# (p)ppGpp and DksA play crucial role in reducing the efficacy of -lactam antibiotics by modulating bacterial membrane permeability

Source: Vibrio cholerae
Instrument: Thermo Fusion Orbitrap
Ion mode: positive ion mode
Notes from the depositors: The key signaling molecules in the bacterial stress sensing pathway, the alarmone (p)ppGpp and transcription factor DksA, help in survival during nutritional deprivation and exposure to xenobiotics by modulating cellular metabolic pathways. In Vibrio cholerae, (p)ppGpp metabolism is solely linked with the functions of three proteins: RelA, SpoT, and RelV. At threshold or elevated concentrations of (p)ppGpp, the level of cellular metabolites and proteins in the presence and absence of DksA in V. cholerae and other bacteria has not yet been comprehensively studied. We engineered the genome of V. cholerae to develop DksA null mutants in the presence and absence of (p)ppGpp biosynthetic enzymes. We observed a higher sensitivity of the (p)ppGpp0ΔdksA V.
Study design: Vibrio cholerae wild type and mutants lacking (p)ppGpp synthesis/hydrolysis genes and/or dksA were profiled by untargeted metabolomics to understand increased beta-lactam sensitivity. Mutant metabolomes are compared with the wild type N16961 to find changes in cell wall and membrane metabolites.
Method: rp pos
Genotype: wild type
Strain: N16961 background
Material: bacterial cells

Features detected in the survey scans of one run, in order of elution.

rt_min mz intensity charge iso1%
5.98 313.214 5.6e3 - -
5.98 270.251 4.8e3 - -
6.01 121.008 4.0e4 - -
6.01 198.985 3.2e4 - -
6.01 141.091 1.9e4 - -
6.01 520.139 9.0e3 - -
6.01 218.220 5.8e3 - -
6.04 348.070 3.1e4 - -
6.04 165.091 1.7e4 - -
6.04 177.164 1.5e4 - -
6.04 230.139 8.0e3 - -
6.04 171.065 7.1e3 - -
6.04 252.189 5.7e3 - -
6.07 372.106 1.3e4 - -
6.07 129.054 9.2e3 - -
6.07 250.201 8.8e3 - -
6.07 239.149 6.4e3 - -
6.07 203.107 5.1e3 - -
6.07 159.982 5.0e3 - -
6.07 105.040 5.0e3 - -
6.07 272.230 4.2e3 - -
6.10 283.175 4.1e4 - -
6.10 305.157 4.1e4 - -
6.10 316.223 3.8e4 - -
6.10 300.202 3.8e4 - -
6.10 164.136 7.5e3 - -
6.10 332.280 6.7e3 - -
6.10 305.252 5.9e3 - -
6.13 128.107 8.3e3 - -
6.13 306.520 7.2e3 - -
6.13 175.097 6.2e3 - -
6.13 356.070 5.2e3 - -
6.16 459.277 1.4e4 2 64
6.16 203.016 1.0e4 - -
6.16 257.173 9.4e3 - -
6.16 280.994 8.6e3 - -
6.16 206.067 5.9e3 - -
6.16 153.007 5.6e3 - -
6.16 136.105 4.2e3 - -
6.19 261.145 2.2e4 - -
6.19 468.102 8.4e3 - -
6.19 208.178 7.6e3 - -
6.22 203.164 1.4e4 - -
6.22 158.126 5.7e3 - -
6.22 226.097 5.6e3 - -
6.25 373.038 4.5e4 - -
6.25 153.034 3.3e4 - -
6.25 546.241 3.2e4 - -
6.25 368.083 2.8e4 - -
6.25 215.089 2.2e4 - -
6.25 128.071 1.2e4 - -
6.25 210.134 8.7e3 - -
6.25 95.060 5.6e3 - -
6.31 141.091 2.3e4 - -
6.31 255.172 1.3e4 - -
6.31 422.232 1.1e4 - -
6.31 187.096 8.5e3 - -
6.31 227.237 7.1e3 - -
6.31 113.035 5.8e3 - -
6.31 299.079 5.4e3 - -
6.34 91.039 1.3e4 - -
6.34 255.196 8.2e3 - -
6.34 161.096 6.6e3 - -
6.34 194.147 4.9e3 - -
6.37 417.549 2.6e4 - -
6.37 429.234 1.1e4 - -
6.37 129.054 9.5e3 - -
6.37 169.047 7.9e3 - -
6.37 218.183 7.0e3 - -
6.37 359.211 5.4e3 - -
6.39 181.029 3.5e4 - -
6.39 416.228 1.6e4 - -
6.39 183.102 1.4e4 - -
6.39 392.288 9.4e3 - -
6.39 197.117 6.9e3 - -
6.39 235.190 5.8e3 - -
6.39 117.074 5.3e3 - -
6.42 237.079 4.2e4 - -
6.42 225.182 1.3e4 - -
6.42 478.146 1.1e4 - -
6.42 242.220 7.4e3 - -
6.42 356.070 6.5e3 - -
6.42 181.050 6.1e3 - -
6.42 302.144 5.2e3 - -
6.42 165.164 5.0e3 - -
6.42 310.310 4.8e3 - -
6.45 141.091 1.9e4 - -
6.45 155.070 1.0e4 - -
6.45 237.185 6.7e3 - -
6.48 132.066 1.4e4 - -
6.48 340.703 1.2e4 - -
6.48 249.185 5.0e3 - -
6.51 169.086 2.4e4 - -
6.51 273.095 2.0e4 - -
6.51 268.139 1.5e4 - -
6.51 316.223 1.3e4 - -
6.51 191.068 1.2e4 - -
6.51 129.066 6.1e3 - -
6.51 236.209 4.5e3 - -
6.54 144.102 6.0e3 - -
